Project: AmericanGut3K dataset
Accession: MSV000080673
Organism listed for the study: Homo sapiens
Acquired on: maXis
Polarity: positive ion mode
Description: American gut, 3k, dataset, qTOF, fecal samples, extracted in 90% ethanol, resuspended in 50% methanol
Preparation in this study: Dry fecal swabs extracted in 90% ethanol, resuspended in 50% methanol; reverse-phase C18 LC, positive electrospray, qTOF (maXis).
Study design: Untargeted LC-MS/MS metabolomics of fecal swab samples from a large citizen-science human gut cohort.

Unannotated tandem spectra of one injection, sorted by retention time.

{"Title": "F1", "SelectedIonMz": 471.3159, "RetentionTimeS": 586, "mz_array": [80.949, 107.965, 135.048, 139.036, 236.066, 246.812, 261.763, 277.214, 301.112, 313.117, 335.296, 352.177, 361.063, 427.263, 454.047, 468.349, 469.319], "intensity_array": [75, 72, 56, 56, 61, 69, 89, 61, 72, 56, 44, 64, 83, 72, 56, 78, 100]}

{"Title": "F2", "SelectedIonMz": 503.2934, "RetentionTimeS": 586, "mz_array": [88.047, 203.127, 217.108, 245.182, 297.001, 297.138, 348.152, 413.294, 436.954, 437.168, 457.286, 457.365, 470.887, 487.021, 500.238, 500.331, 501.303, 501.357], "intensity_array": [55, 55, 43, 43, 43, 55, 53, 52, 42, 68, 85, 53, 43, 43, 47, 100, 43, 62]}

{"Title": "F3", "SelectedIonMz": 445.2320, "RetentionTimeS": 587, "mz_array": [90.974, 133.085, 203.116, 205.084, 223.050, 243.138, 262.906, 327.200, 356.850, 359.177, 399.227, 400.242, 402.986, 443.201, 443.296, 443.336], "intensity_array": [22, 17, 21, 22, 21, 26, 22, 20, 14, 17, 66, 14, 25, 14, 57, 100]}

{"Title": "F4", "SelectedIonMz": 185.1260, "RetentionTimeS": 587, "mz_array": [139.022, 160.953, 162.992, 163.986, 164.988, 171.079], "intensity_array": [71, 100, 67, 36, 51, 71]}

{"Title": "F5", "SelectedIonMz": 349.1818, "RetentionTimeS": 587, "mz_array": [123.027, 145.014, 152.957, 172.033, 199.096, 211.092, 227.032, 229.007, 268.059, 269.041, 283.182, 290.024, 309.085, 309.172, 309.281, 329.192, 347.128, 347.185], "intensity_array": [22, 25, 32, 32, 51, 29, 31, 19, 64, 24, 25, 20, 71, 19, 19, 22, 22, 100]}

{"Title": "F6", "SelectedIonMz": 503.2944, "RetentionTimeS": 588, "mz_array": [133.088, 203.181, 239.086, 243.121, 251.145, 264.988, 306.237, 322.297, 339.225, 359.079, 410.956, 426.949, 433.150, 454.442, 458.275, 477.002, 501.342, 501.373], "intensity_array": [40, 48, 37, 35, 38, 49, 40, 57, 44, 38, 37, 81, 41, 35, 37, 46, 100, 78]}

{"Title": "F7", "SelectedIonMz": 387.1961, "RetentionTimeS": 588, "mz_array": [80.948, 118.094, 123.079, 208.139, 211.031, 219.035, 222.051, 283.150, 291.206, 299.218, 318.957, 329.150, 341.118, 341.190, 342.204, 385.260, 385.317, 387.200], "intensity_array": [4, 4, 4, 3, 3, 3, 5, 4, 4, 3, 7, 3, 5, 19, 3, 28, 5, 100]}

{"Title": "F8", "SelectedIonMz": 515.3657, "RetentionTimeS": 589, "mz_array": [185.984, 207.059, 245.903, 283.262, 291.089, 307.156, 311.181, 315.185, 319.215, 335.271, 346.972, 373.190, 446.017, 446.987, 453.223, 455.162, 512.493, 513.328], "intensity_array": [59, 98, 63, 73, 63, 61, 78, 54, 68, 78, 61, 63, 73, 59, 80, 61, 100, 80]}

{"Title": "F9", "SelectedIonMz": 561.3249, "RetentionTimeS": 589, "mz_array": [103.077, 281.296, 310.312, 326.273, 333.093, 341.025, 394.865, 399.222, 479.331, 515.322, 516.324, 518.344, 558.442, 558.583, 559.280, 559.378, 559.521, 561.327], "intensity_array": [3, 4, 5, 3, 4, 4, 4, 4, 4, 5, 4, 4, 5, 4, 6, 65, 24, 100]}

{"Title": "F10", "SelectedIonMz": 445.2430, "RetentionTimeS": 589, "mz_array": [132.100, 162.997, 167.051, 186.993, 206.157, 233.077, 249.109, 275.118, 276.942, 282.987, 283.151, 341.141, 369.121, 398.135, 399.236, 438.241, 443.339, 445.245], "intensity_array": [6, 5, 5, 6, 5, 4, 5, 5, 6, 6, 5, 6, 6, 7, 14, 5, 17, 100]}

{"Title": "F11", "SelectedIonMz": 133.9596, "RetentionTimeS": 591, "mz_array": [122.972, 123.964, 133.959], "intensity_array": [4, 100, 10]}

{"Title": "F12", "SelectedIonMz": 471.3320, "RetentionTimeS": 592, "mz_array": [82.949, 101.096, 120.945, 147.116, 185.109, 219.099, 227.000, 238.957, 239.028, 301.099, 304.200, 353.164, 400.796, 468.356, 469.195, 469.308, 469.414, 471.326], "intensity_array": [7, 6, 7, 7, 9, 6, 8, 6, 7, 6, 8, 6, 6, 13, 13, 8, 6, 100]}

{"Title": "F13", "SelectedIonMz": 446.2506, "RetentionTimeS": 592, "mz_array": [81.067, 90.973, 115.078, 135.120, 152.077, 239.105, 276.953, 328.722, 333.942, 342.197, 351.266, 377.290, 387.199, 399.707, 400.241, 443.344, 444.222, 444.305], "intensity_array": [27, 28, 29, 32, 31, 30, 27, 39, 30, 44, 30, 26, 31, 27, 40, 100, 31, 53]}

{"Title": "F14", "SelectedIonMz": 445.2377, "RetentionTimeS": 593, "mz_array": [89.051, 90.975, 104.988, 137.130, 150.027, 175.124, 209.116, 226.937, 237.089, 248.982, 269.977, 278.945, 305.147, 341.192, 355.792, 399.233, 443.330, 445.240], "intensity_array": [4, 3, 3, 3, 4, 2, 3, 4, 4, 3, 3, 4, 3, 6, 2, 10, 21, 100]}

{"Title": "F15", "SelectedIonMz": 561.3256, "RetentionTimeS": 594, "mz_array": [80.945, 123.080, 184.067, 235.071, 282.291, 286.987, 309.329, 310.313, 407.264, 448.779, 513.396, 515.320, 541.562, 558.596, 559.377, 559.512, 559.808, 561.327], "intensity_array": [3, 4, 4, 3, 4, 4, 5, 6, 3, 3, 3, 12, 4, 4, 95, 29, 5, 100]}

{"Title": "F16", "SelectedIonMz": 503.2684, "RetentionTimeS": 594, "mz_array": [101.070, 146.911, 176.031, 269.042, 280.155, 333.061, 367.237, 402.769, 446.981, 457.274, 464.740, 469.263, 473.278, 485.339, 500.412, 501.305, 501.346, 501.395], "intensity_array": [44, 40, 40, 51, 47, 51, 40, 42, 46, 46, 61, 40, 44, 47, 44, 84, 100, 47]}

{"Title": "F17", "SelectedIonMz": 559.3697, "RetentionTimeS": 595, "mz_array": [87.043, 226.951, 237.168, 256.268, 311.300, 421.371, 430.973, 493.256, 515.321, 516.321, 519.270, 540.726, 556.363, 556.582, 557.375, 557.446, 557.492, 557.584], "intensity_array": [100, 51, 32, 34, 32, 44, 32, 33, 75, 33, 94, 33, 59, 96, 67, 67, 40, 39]}

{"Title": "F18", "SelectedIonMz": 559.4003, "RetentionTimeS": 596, "mz_array": [139.027, 184.095, 216.920, 219.102, 288.054, 322.719, 353.229, 428.264, 458.263, 469.304, 515.322, 519.258, 521.261, 527.311, 548.767, 556.580, 557.351, 557.583], "intensity_array": [48, 34, 33, 39, 34, 49, 33, 33, 32, 34, 85, 72, 76, 39, 44, 100, 82, 43]}

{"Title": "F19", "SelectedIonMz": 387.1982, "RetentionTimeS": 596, "mz_array": [90.977, 125.953, 132.989, 162.135, 242.940, 250.954, 256.139, 283.149, 285.133, 299.134, 318.019, 341.189, 348.966, 367.066, 371.230, 385.251, 385.289, 387.200], "intensity_array": [4, 4, 4, 3, 3, 3, 5, 3, 3, 5, 4, 18, 5, 4, 6, 14, 4, 100]}

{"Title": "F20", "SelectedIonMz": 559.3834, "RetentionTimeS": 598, "mz_array": [87.046, 175.132, 205.118, 287.947, 321.208, 381.857, 391.287, 509.120, 515.324, 519.273, 520.253, 556.388, 556.580, 557.317, 557.386, 557.439, 557.566, 559.381], "intensity_array": [12, 6, 7, 7, 9, 8, 6, 7, 17, 18, 9, 10, 18, 11, 9, 6, 11, 100]}

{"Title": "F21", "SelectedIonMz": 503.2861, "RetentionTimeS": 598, "mz_array": [109.025, 124.039, 162.118, 193.044, 209.009, 273.138, 274.975, 329.131, 400.238, 411.135, 422.285, 457.281, 461.259, 484.278, 487.250, 501.251, 501.339, 503.282], "intensity_array": [3, 3, 3, 3, 2, 3, 3, 3, 4, 3, 2, 9, 3, 4, 4, 3, 11, 100]}

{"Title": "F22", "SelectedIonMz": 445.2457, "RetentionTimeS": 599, "mz_array": [141.987, 159.091, 244.955, 247.737, 278.981, 295.204, 297.114, 319.103, 322.966, 330.207, 341.205, 381.235, 399.234, 435.894, 440.299, 442.320, 443.260, 443.305], "intensity_array": [30, 20, 26, 18, 18, 28, 33, 22, 18, 20, 32, 23, 68, 32, 19, 31, 34, 100]}

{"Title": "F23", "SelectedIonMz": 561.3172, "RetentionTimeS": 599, "mz_array": [169.021, 183.060, 214.116, 215.100, 226.919, 282.272, 283.164, 310.305, 324.118, 411.253, 463.274, 515.319, 519.270, 559.315, 559.384, 559.463, 559.527, 561.322], "intensity_array": [4, 3, 3, 3, 3, 10, 3, 3, 3, 3, 4, 12, 6, 3, 48, 6, 20, 100]}

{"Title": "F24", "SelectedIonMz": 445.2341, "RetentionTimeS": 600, "mz_array": [90.975, 158.961, 162.109, 166.994, 245.158, 267.091, 280.232, 305.172, 354.228, 360.959, 362.184, 363.136, 376.988, 381.296, 399.234, 443.194, 443.299, 443.469], "intensity_array": [13, 13, 16, 18, 20, 15, 16, 13, 16, 13, 21, 14, 20, 12, 93, 20, 100, 15]}

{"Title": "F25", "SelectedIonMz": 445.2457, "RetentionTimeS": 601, "mz_array": [102.091, 245.891, 249.178, 255.228, 277.115, 277.139, 313.178, 327.169, 340.959, 357.192, 383.230, 399.232, 400.241, 403.852, 442.351, 442.732, 443.297, 443.341], "intensity_array": [18, 9, 15, 16, 10, 15, 10, 10, 13, 23, 16, 35, 13, 15, 10, 15, 66, 100]}

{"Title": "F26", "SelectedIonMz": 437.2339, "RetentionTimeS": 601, "mz_array": [98.984, 116.993, 117.091, 161.056, 178.868, 216.921, 242.934, 250.215, 252.988, 271.008, 277.175, 288.942, 380.201, 381.183, 395.085, 421.373, 435.210, 437.236], "intensity_array": [100, 23, 8, 6, 7, 6, 7, 8, 7, 7, 9, 10, 8, 7, 6, 7, 14, 35]}

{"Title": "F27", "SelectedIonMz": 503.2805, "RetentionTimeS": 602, "mz_array": [140.079, 229.083, 233.113, 239.091, 246.076, 293.111, 376.901, 399.243, 406.913, 415.230, 437.201, 454.988, 456.961, 457.277, 458.293, 500.949, 501.371, 503.283], "intensity_array": [5, 4, 5, 6, 4, 3, 5, 6, 5, 7, 3, 4, 4, 11, 3, 4, 16, 100]}

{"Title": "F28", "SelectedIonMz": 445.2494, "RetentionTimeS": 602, "mz_array": [80.951, 198.022, 207.055, 211.060, 214.995, 232.144, 252.131, 287.162, 323.219, 360.985, 365.023, 380.985, 399.237, 400.250, 442.978, 443.296, 443.329, 443.417], "intensity_array": [24, 24, 25, 26, 29, 21, 20, 27, 23, 20, 31, 27, 64, 29, 19, 78, 100, 18]}

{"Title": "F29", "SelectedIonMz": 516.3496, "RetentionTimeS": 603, "mz_array": [76.041, 106.948, 226.949, 242.278, 249.140, 301.176, 319.165, 376.084, 376.926, 379.062, 412.293, 417.087, 475.993, 499.266, 513.256, 514.263, 514.390, 514.523], "intensity_array": [46, 43, 100, 61, 48, 50, 48, 61, 74, 50, 61, 54, 57, 52, 65, 48, 83, 52]}

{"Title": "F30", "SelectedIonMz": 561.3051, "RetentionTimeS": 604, "mz_array": [168.072, 177.122, 222.982, 231.062, 264.267, 282.279, 296.193, 327.339, 419.097, 515.328, 516.316, 519.267, 536.880, 556.418, 559.134, 559.319, 559.383, 559.517], "intensity_array": [6, 5, 5, 5, 6, 15, 5, 11, 6, 13, 9, 7, 5, 5, 6, 11, 100, 42]}

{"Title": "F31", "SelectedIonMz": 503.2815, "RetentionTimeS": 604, "mz_array": [82.943, 158.963, 232.982, 299.196, 329.823, 357.192, 367.158, 400.226, 411.272, 435.165, 437.191, 438.195, 457.285, 458.277, 476.986, 501.242, 501.334, 503.286], "intensity_array": [4, 8, 5, 5, 6, 5, 4, 5, 6, 5, 9, 7, 17, 12, 5, 6, 14, 100]}

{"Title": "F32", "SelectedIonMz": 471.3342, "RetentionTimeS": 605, "mz_array": [109.102, 146.085, 226.958, 233.116, 271.911, 304.122, 351.208, 354.268, 407.201, 413.190, 414.159, 427.308, 468.357, 469.348, 469.389, 471.332], "intensity_array": [8, 6, 10, 6, 9, 8, 5, 7, 7, 7, 9, 10, 6, 6, 9, 100]}

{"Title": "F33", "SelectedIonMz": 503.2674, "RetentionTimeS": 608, "mz_array": [117.097, 130.075, 157.084, 162.946, 178.047, 193.125, 195.060, 201.042, 239.958, 258.958, 268.064, 399.234, 403.040, 436.974, 441.101, 486.331, 501.332, 501.373], "intensity_array": [70, 50, 38, 35, 42, 41, 38, 39, 35, 42, 36, 68, 42, 45, 36, 41, 79, 100]}

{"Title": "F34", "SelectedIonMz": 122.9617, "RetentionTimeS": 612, "mz_array": [98.951], "intensity_array": [100]}

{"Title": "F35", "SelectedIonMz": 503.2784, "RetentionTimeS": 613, "mz_array": [151.000, 153.048, 160.119, 196.110, 263.146, 273.103, 282.166, 289.157, 304.192, 341.206, 427.238, 432.772, 457.279, 457.331, 459.280, 501.359, 501.613, 503.282], "intensity_array": [6, 6, 4, 5, 5, 4, 6, 4, 4, 5, 5, 5, 19, 4, 5, 7, 4, 100]}

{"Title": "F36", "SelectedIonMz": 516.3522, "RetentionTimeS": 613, "mz_array": [121.101, 124.085, 252.877, 263.158, 274.044, 333.118, 351.117, 359.216, 379.049, 387.157, 430.985, 447.303, 469.310, 471.333, 479.270, 513.400, 513.499, 516.345], "intensity_array": [17, 15, 13, 14, 14, 19, 17, 13, 17, 14, 13, 14, 37, 16, 13, 14, 14, 100]}

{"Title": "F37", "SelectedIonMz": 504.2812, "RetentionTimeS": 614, "mz_array": [161.012, 167.069, 177.113, 198.089, 226.152, 241.103, 245.086, 286.990, 355.239, 399.237, 437.195, 457.273, 462.257, 482.985, 500.482, 501.338, 501.377, 504.286], "intensity_array": [21, 22, 30, 48, 31, 23, 29, 22, 22, 50, 49, 100, 26, 26, 23, 29, 47, 84]}

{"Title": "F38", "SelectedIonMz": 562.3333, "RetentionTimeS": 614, "mz_array": [177.050, 184.985, 282.245, 282.283, 299.302, 310.319, 385.654, 401.206, 418.973, 457.262, 515.317, 516.338, 533.358, 559.385, 559.513, 559.872, 560.387, 560.524], "intensity_array": [5, 7, 6, 8, 5, 9, 6, 6, 5, 6, 15, 7, 6, 100, 33, 8, 25, 11]}

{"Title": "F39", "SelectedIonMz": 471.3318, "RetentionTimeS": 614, "mz_array": [171.136, 271.047, 294.930, 296.096, 303.868, 327.063, 335.200, 375.126, 375.201, 379.203, 385.124, 388.141, 402.305, 423.982, 428.273, 431.131, 471.329], "intensity_array": [8, 10, 8, 7, 6, 6, 6, 6, 10, 5, 5, 5, 6, 6, 13, 6, 100]}

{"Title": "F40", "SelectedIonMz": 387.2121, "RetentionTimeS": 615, "mz_array": [90.977, 132.969, 142.932, 177.113, 184.985, 225.099, 269.061, 283.148, 283.264, 292.129, 317.170, 341.183, 371.226, 385.190, 385.254, 385.292, 385.342], "intensity_array": [18, 18, 32, 29, 18, 23, 33, 22, 17, 27, 22, 20, 22, 29, 100, 58, 17]}

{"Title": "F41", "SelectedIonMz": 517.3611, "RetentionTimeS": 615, "mz_array": [84.046, 208.910, 221.077, 227.025, 242.011, 284.229, 350.095, 376.988, 421.745, 448.995, 451.315, 452.123, 469.323, 479.333, 514.538, 514.995, 515.352, 515.769], "intensity_array": [3, 4, 3, 5, 4, 4, 3, 2, 2, 2, 4, 4, 6, 3, 3, 5, 100, 3]}

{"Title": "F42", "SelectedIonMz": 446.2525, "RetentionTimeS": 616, "mz_array": [96.923, 243.942, 254.130, 258.897, 281.060, 294.071, 317.001, 333.055, 341.012, 341.186, 369.232, 383.211, 399.232, 440.997, 443.296, 443.336, 444.339, 446.248], "intensity_array": [18, 15, 22, 17, 14, 17, 17, 15, 19, 26, 16, 15, 20, 15, 28, 61, 26, 100]}

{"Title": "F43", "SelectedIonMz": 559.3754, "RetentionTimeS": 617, "mz_array": [87.044, 120.985, 170.187, 175.088, 191.178, 203.134, 217.046, 227.039, 372.941, 406.447, 425.106, 457.274, 469.323, 515.319, 521.265, 556.594, 557.385, 559.381], "intensity_array": [5, 4, 4, 5, 6, 5, 4, 4, 5, 5, 4, 5, 7, 8, 4, 6, 6, 100]}

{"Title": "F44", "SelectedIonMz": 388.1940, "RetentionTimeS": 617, "mz_array": [82.944, 184.976, 186.994, 200.927, 213.087, 242.837, 283.146, 310.168, 321.245, 341.198, 344.067, 363.960, 386.266, 386.300], "intensity_array": [46, 37, 34, 47, 31, 40, 63, 31, 41, 100, 24, 31, 38, 26]}

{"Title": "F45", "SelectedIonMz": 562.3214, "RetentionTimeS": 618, "mz_array": [191.091, 200.186, 282.283, 303.158, 304.841, 310.313, 327.337, 368.985, 427.194, 437.172, 476.915, 486.288, 516.319, 521.261, 559.382, 559.518, 560.383, 560.514], "intensity_array": [6, 8, 11, 9, 7, 10, 7, 8, 8, 8, 7, 9, 7, 8, 100, 22, 38, 22]}

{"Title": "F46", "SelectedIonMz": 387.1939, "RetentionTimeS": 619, "mz_array": [80.946, 82.954, 90.093, 90.976, 159.116, 172.977, 175.109, 219.131, 227.124, 230.984, 317.195, 322.978, 325.347, 329.142, 339.141, 341.190, 385.255, 385.292], "intensity_array": [22, 13, 10, 11, 15, 8, 13, 8, 10, 12, 9, 10, 14, 13, 9, 21, 100, 30]}

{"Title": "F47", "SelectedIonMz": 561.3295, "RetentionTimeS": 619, "mz_array": [80.948, 226.118, 233.119, 308.111, 428.257, 441.152, 457.278, 474.271, 515.318, 515.387, 517.324, 519.253, 520.247, 522.955, 559.257, 559.379, 559.516, 561.322], "intensity_array": [3, 3, 4, 5, 3, 3, 6, 3, 14, 3, 4, 4, 3, 6, 5, 75, 45, 100]}

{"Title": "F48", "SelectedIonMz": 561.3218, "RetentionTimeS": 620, "mz_array": [113.070, 124.925, 158.965, 168.073, 276.984, 309.318, 348.988, 359.164, 425.045, 452.256, 480.974, 514.367, 516.305, 521.257, 558.326, 559.380, 559.520, 561.326], "intensity_array": [3, 3, 3, 6, 3, 3, 5, 3, 3, 3, 3, 4, 3, 4, 3, 71, 12, 100]}

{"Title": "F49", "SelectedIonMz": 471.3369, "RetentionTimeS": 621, "mz_array": [121.098, 146.914, 177.101, 204.985, 226.950, 245.909, 260.985, 265.142, 272.069, 301.175, 389.983, 401.277, 429.001, 468.127, 468.362, 468.415, 469.344, 471.331], "intensity_array": [8, 10, 6, 6, 6, 6, 10, 9, 9, 7, 7, 6, 7, 7, 8, 11, 7, 100]}

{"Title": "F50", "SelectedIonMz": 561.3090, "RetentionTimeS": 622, "mz_array": [90.977, 275.091, 282.279, 310.313, 327.348, 331.256, 404.882, 412.272, 515.314, 516.296, 519.265, 521.288, 536.851, 541.399, 551.912, 558.606, 559.381, 559.520], "intensity_array": [5, 6, 7, 5, 6, 4, 8, 6, 26, 9, 8, 5, 6, 5, 4, 5, 100, 29]}

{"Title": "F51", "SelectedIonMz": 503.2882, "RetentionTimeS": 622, "mz_array": [162.125, 177.120, 189.982, 190.103, 193.081, 319.119, 353.230, 401.221, 411.269, 419.458, 437.178, 457.285, 458.277, 462.754, 501.271, 501.327, 501.370, 503.282], "intensity_array": [3, 3, 4, 3, 5, 3, 2, 3, 4, 2, 3, 16, 11, 4, 3, 6, 6, 100]}

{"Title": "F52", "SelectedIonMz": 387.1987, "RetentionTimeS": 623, "mz_array": [96.018, 137.015, 170.964, 177.117, 326.043, 340.352, 341.166, 341.205, 342.198, 385.253, 385.298, 387.196], "intensity_array": [4, 3, 3, 4, 2, 3, 4, 5, 11, 36, 3, 100]}

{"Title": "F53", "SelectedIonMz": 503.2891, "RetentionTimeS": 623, "mz_array": [79.053, 87.041, 148.936, 212.104, 260.232, 318.815, 319.219, 333.170, 341.195, 364.970, 415.228, 437.217, 457.282, 459.916, 489.225, 501.338, 501.396, 503.284], "intensity_array": [4, 3, 3, 3, 3, 3, 3, 3, 2, 3, 3, 4, 5, 3, 3, 9, 9, 100]}

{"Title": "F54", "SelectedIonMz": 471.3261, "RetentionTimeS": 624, "mz_array": [133.086, 149.000, 158.954, 184.011, 200.029, 247.810, 291.037, 303.086, 345.955, 404.980, 419.216, 442.042, 451.318, 468.984, 469.056, 469.310, 469.482, 471.326], "intensity_array": [11, 7, 5, 9, 5, 4, 8, 5, 6, 5, 6, 5, 5, 6, 5, 4, 10, 100]}

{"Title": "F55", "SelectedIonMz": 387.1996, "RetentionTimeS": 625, "mz_array": [200.023, 223.058, 231.846, 250.112, 304.979, 319.106, 321.080, 322.137, 331.169, 341.197, 342.196, 342.955, 346.189, 371.221, 384.013, 385.261, 385.299, 387.198], "intensity_array": [3, 3, 3, 3, 3, 5, 3, 3, 3, 11, 11, 3, 4, 8, 3, 24, 9, 100]}

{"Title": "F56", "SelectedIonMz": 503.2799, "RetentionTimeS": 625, "mz_array": [80.948, 174.957, 200.043, 227.102, 247.091, 284.968, 311.166, 341.198, 399.235, 414.985, 457.280, 457.367, 458.283, 461.019, 488.184, 501.173, 501.376, 503.284], "intensity_array": [3, 3, 4, 5, 3, 3, 2, 6, 8, 3, 9, 3, 3, 6, 6, 4, 10, 100]}

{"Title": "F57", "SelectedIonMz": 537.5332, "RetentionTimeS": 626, "mz_array": [117.122, 256.279, 281.290, 282.279, 283.284, 299.309, 300.307, 311.122, 362.999, 401.000, 401.866, 420.888, 472.253, 477.243, 485.125, 534.401, 535.833, 535.964], "intensity_array": [7, 16, 14, 100, 7, 15, 9, 6, 9, 7, 7, 6, 7, 6, 7, 7, 7, 6]}

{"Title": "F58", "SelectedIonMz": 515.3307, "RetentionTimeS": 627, "mz_array": [177.113, 190.901, 253.139, 283.251, 283.269, 307.163, 327.197, 383.288, 404.974, 423.172, 433.996, 472.994, 479.000, 489.807, 512.993, 513.420, 513.446, 513.529], "intensity_array": [55, 43, 77, 43, 47, 43, 100, 45, 47, 77, 53, 45, 62, 51, 45, 45, 55, 51]}

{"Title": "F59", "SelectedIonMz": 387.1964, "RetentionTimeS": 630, "mz_array": [90.976, 121.098, 144.086, 195.042, 200.098, 209.962, 233.107, 247.039, 252.975, 319.080, 319.178, 341.196, 342.199, 343.160, 377.205, 385.143, 385.258, 387.197], "intensity_array": [6, 5, 7, 5, 9, 5, 6, 4, 6, 5, 6, 16, 6, 5, 10, 5, 19, 100]}
